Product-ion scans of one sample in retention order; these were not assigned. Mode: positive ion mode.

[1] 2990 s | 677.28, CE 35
647.21	100
522.12	42
643.24	13
464.22	13
629.22	12
490.19	12
660.14	9
508.02	8
661.18	8
611.25	6
642.62	5
401.11	4
603.18	4
619.16	3
628.12	2
587.25	2
315.26	2
523.28	2
526.20	2
514.25	1
371.20	1
505.26	1
337.20	1
433.02	1

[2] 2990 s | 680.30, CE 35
648.23	100
647.21	81
522.13	36
523.18	30
644.28	16
464.23	13
630.18	13
465.25	12
643.17	12
490.19	10
491.14	9
508.04	9
629.20	8
661.27	7
662.14	7
612.30	6
509.11	6
401.13	5
611.18	5
603.24	4
604.26	3
619.15	3
620.33	3
402.28	2
371.27	2
526.03	2
587.25	2
514.10	2
515.26	2
433.26	2
357.07	1
315.18	1
482.08	1
483.24	1
588.24	1
299.14	1

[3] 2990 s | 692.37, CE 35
674.33	100
455.29	2
310.19	1

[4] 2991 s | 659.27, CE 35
628.20	100
627.37	36
507.22	3
303.14	3
506.53	2
495.26	2
325.10	1
642.28	1
304.29	1
641.54	1

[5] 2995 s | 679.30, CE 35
647.21	100
522.15	32
464.24	14
629.17	13
490.17	12
643.15	8
508.05	7
611.21	6
401.23	5
603.30	5
661.16	4
619.28	3
587.26	2
315.23	2
371.25	1
433.04	1
514.20	1
660.12	1
482.16	1
526.09	1
299.19	1

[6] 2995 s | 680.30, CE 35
647.20	100
648.19	40
522.18	32
464.22	13
523.22	12
629.23	11
490.19	10
643.18	9
508.03	8
465.23	5
630.24	5
401.17	5
611.22	5
661.18	4
603.16	4
644.25	3
491.29	3
619.23	3
509.18	3
612.30	2
587.23	2
604.31	2
433.10	1
315.23	1
402.27	1
514.19	1
337.18	1
662.15	1
371.26	1
357.19	1

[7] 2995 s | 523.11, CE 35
347.04	100
490.12	2

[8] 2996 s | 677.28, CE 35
659.16	100
522.16	33
520.27	31
627.19	29
504.26	25
641.18	22
645.25	15
538.20	7
488.29	2
644.57	2
514.16	2
502.28	2
623.33	2
369.26	2
492.28	2
490.26	1
411.42	1
583.34	1
506.39	1
429.33	1
609.31	1

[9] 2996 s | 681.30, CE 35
649.22	100
524.25	28
648.51	15
523.14	11
631.25	11
466.21	11
645.11	9
492.28	8
465.31	7
613.28	5
491.11	5
605.27	5
510.17	5
509.23	4
647.26	4
663.29	4
464.20	3
522.17	3
630.61	3
402.08	3
589.28	3
403.22	2
662.69	2
621.19	2
490.16	2
508.25	1
629.25	1
315.19	1
316.23	1

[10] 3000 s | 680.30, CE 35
648.20	100
647.19	75
522.18	28
523.20	25
464.20	13
465.29	11
630.30	11
490.17	11
491.19	10
629.28	8
508.05	7
644.25	7
643.14	6
401.12	6
509.10	6
612.19	5
604.18	5
603.13	3
620.23	3
611.16	3
661.24	3
662.29	3
619.26	3
402.20	2
514.15	2
315.07	2
588.27	2
299.15	2
433.07	1
337.10	1
316.31	1
383.06	1

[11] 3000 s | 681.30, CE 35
649.15	100
524.16	23
631.16	15
466.18	9
523.15	8
492.19	8
645.21	8
510.14	6
465.22	5
613.26	5
605.35	4
491.17	4
663.20	3
522.21	3
509.12	3
621.21	3
402.17	3
464.23	2
403.07	2
647.28	2
589.33	2
490.19	2
401.10	1

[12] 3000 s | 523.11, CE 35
347.04	100
490.14	4
491.22	4
369.14	2

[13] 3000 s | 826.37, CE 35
794.27	100
776.22	1
750.45	1
808.34	1

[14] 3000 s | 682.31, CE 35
650.29	100
649.54	65
648.70	28
525.17	26
524.22	25
523.31	14
632.30	14
466.23	11
646.15	10
631.35	8
492.18	8
467.31	8
493.27	8
465.27	7
510.05	7
614.24	6
645.06	6
491.16	5
511.16	5
664.28	4
464.39	4
522.25	4
403.23	3
663.17	3
509.12	3
605.19	3
606.20	3
613.15	3
404.20	2
647.30	2
435.24	2
622.37	2
402.20	2
590.36	2
630.40	2
621.49	2

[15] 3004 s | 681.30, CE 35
649.27	100
648.50	31
524.25	25
523.25	15
631.33	13
466.28	10
492.24	8
465.24	7
645.39	6
510.08	5
613.30	5
522.19	5
605.26	5
491.19	4
509.12	4
663.22	4
644.68	3
630.38	3
464.17	3
647.36	3
402.12	3
621.20	3
403.26	3
490.30	2
589.33	2
612.50	2
604.36	2
508.09	1
401.16	1

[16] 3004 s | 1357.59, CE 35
1259.94	100
1338.77	83
1329.42	52

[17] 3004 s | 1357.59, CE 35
679.05	100
533.14	41
685.41	16
1216.78	15
647.28	14
1337.91	12
1277.71	10
661.28	9
561.32	9
643.58	8
629.43	8
515.08	7
1339.13	7
1115.48	7
1241.00	6
1311.73	6
1340.59	6
718.07	6
1282.39	6
1170.12	5
457.87	5
1307.45	5
1182.48	4
648.36	3
633.54	3
446.54	3
575.12	3
1230.33	2
650.79	2

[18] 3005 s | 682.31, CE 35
650.25	100
649.13	85
524.15	25
525.26	18
632.26	11
523.18	11
466.26	9
465.36	8
631.27	8
492.24	7
645.35	7
467.20	7
510.05	6
646.23	6
493.23	5
491.14	5
511.18	5
614.33	4
664.20	4
613.38	4
522.19	4
663.12	4
606.26	3
403.13	3
402.24	3
464.24	3
621.19	3
509.04	2
605.24	2
622.28	2
630.27	2
647.38	2
604.36	2
589.28	2
490.17	2
644.48	1

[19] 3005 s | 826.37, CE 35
794.27	100
776.16	1

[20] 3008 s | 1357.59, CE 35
524.83	100
1298.44	92
1339.25	79
1255.53	41
1271.24	39

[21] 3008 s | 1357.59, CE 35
679.34	100
1339.38	75
807.07	59
533.35	51
643.22	39
661.15	39
646.85	33
1182.29	32
858.14	27
1254.12	22
1196.27	21
508.56	19
1313.39	19
522.22	17
885.17	14
934.67	11
1180.21	10

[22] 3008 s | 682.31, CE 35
649.16	100
650.24	96
524.20	27
525.15	20
523.33	16
632.16	12
466.25	12
631.23	11
492.21	9
645.19	9
646.16	8
465.22	8
510.18	7
467.33	7
493.23	5
613.22	5
605.24	5
664.21	5
491.21	4
522.15	4
509.24	4
614.33	4
511.15	4
621.25	3
403.12	3
663.13	3
606.28	3
647.48	3
402.27	3
622.35	2
464.18	2
604.24	2
490.21	2
643.98	2
590.38	2
620.48	1

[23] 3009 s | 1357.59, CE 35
1250.16	100
1312.07	54
707.44	45
718.15	43
1215.02	40
1322.25	38
1341.52	37
544.78	36
1327.30	33
397.23	28
1283.54	23
680.09	18
1309.44	11
1137.63	8

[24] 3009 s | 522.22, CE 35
490.17	100
347.08	41
337.21	20
369.12	12
357.24	4
204.10	2
373.04	2
462.10	2
341.18	2
504.25	2
472.36	1
494.21	1

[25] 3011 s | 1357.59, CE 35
1338.32	100
1339.65	26
847.19	15

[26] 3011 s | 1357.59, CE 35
678.93	100
1339.47	41
679.57	18
661.36	16
1091.99	9
1326.37	8
647.16	8
416.31	7
517.06	5
629.13	5
657.09	5
490.29	4
385.29	4
1079.36	4
440.07	4
1321.52	3
1049.03	3
878.10	3
610.87	3
750.59	2
1281.58	2
761.22	2
968.44	2
1340.89	2
1172.44	2
522.31	2
533.21	2

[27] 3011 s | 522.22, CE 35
490.15	100
347.07	35
337.17	16
369.24	10
357.19	4
204.05	3
504.28	2
462.35	2
373.17	2
341.26	2
346.05	1
494.26	1

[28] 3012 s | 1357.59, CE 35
1281.50	100
1073.44	71
1197.42	57
661.10	54
483.13	35
783.57	27
1325.70	25

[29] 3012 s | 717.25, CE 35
685.24	100
657.18	3
641.28	2
560.19	2
625.23	2

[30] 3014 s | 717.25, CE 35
685.24	100
641.25	3
657.19	2
625.31	2
560.14	2

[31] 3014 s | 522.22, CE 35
490.14	100
347.00	25
337.18	15
369.12	10
357.15	5
204.08	3
373.13	3
504.25	2
462.12	2
341.07	2
446.21	2
351.17	1

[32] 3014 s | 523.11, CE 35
347.06	100
491.27	9
361.11	6
490.29	5
369.16	3
337.23	2
370.24	2
357.17	1

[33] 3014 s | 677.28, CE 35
659.39	100
645.19	91
522.26	61
641.44	43
626.97	32
285.26	32
649.61	31
520.50	30
512.11	25
457.34	15
595.39	15
401.26	12
257.36	11
381.16	11
356.96	11
311.24	10
647.93	7
632.81	7
479.25	6
599.32	5
298.76	5
538.17	5

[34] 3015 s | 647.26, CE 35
490.22	100
615.20	67
464.21	55
629.14	38
401.13	32
458.24	25
432.25	15
315.20	14
603.30	13
611.25	13
507.92	9
325.18	8
299.11	7
476.02	6
293.13	5
571.31	5
337.10	4
597.31	4
482.26	3
446.14	3
450.25	2
587.39	2
494.26	2
472.16	2
492.19	2
246.04	2
262.17	2
430.25	2
466.15	2
585.16	2
311.07	2
267.15	2
583.35	2
491.10	2
383.05	1
273.04	1

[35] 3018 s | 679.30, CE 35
647.29	100
522.24	31
464.21	14
490.25	11
629.16	11
508.09	7
643.28	7
611.19	6
401.12	4
603.27	4
661.14	3
619.28	3
315.20	2
587.29	1
337.09	1
482.26	1
299.12	1
514.31	1
383.04	1
433.12	1

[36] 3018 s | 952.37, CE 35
823.16	100
920.15	89
791.22	53
845.15	43
627.18	25
877.29	19
902.21	18
781.24	16
595.17	13
716.28	11
934.23	9
448.29	9
506.16	9
805.29	4
474.30	4
827.21	4
612.19	4
645.12	4
803.26	4
747.23	3
483.11	3
773.25	3
876.23	3
817.32	3
337.06	2
646.25	2
492.00	2
490.32	2
613.24	2
933.57	2
703.02	2
458.38	2
672.04	2
429.20	2
652.33	2
674.08	1

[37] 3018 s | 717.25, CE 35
685.18	100
657.26	3
641.24	3
560.17	1

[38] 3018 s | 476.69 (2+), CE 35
460.80	100
506.04	32
412.16	32
447.14	22
396.13	19
429.13	11
448.23	10
612.24	9
392.25	7
318.11	6
492.10	6
309.16	6
423.08	6
439.13	5
337.19	5
507.09	5
412.79	4
446.35	4
341.01	4
396.74	4
771.24	4
458.25	4
423.73	3
467.93	3
308.14	3
150.08	3
403.25	2
408.27	2
430.17	2
451.61	2
344.24	2
323.07	2
483.16	2
613.24	2
449.15	2
204.01	2

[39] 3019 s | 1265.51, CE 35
1238.90	100
1121.31	78
1173.32	70
1246.38	61
1133.32	40
1191.39	34
780.33	34
1190.43	30
761.54	26
1088.80	23
362.96	23
1230.73	20
935.35	20
1047.48	20
910.82	19
866.71	16
440.18	16
831.42	13
1134.61	13
1067.24	11
997.68	9
981.58	9

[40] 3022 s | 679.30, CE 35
647.19	100
522.18	29
464.32	16
629.26	13
490.19	11
508.02	8
643.23	8
611.24	6
603.28	5
401.13	5
661.31	3
619.20	3
315.26	2
587.23	2
526.05	1
482.29	1

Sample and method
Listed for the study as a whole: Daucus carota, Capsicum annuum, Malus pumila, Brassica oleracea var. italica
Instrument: LTQ-FT (Thermo Fisher Scientific)
Run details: organism: Spinacia oleracea; isolate: KDRI2022_SE62_KP013; tissue: shoot
Data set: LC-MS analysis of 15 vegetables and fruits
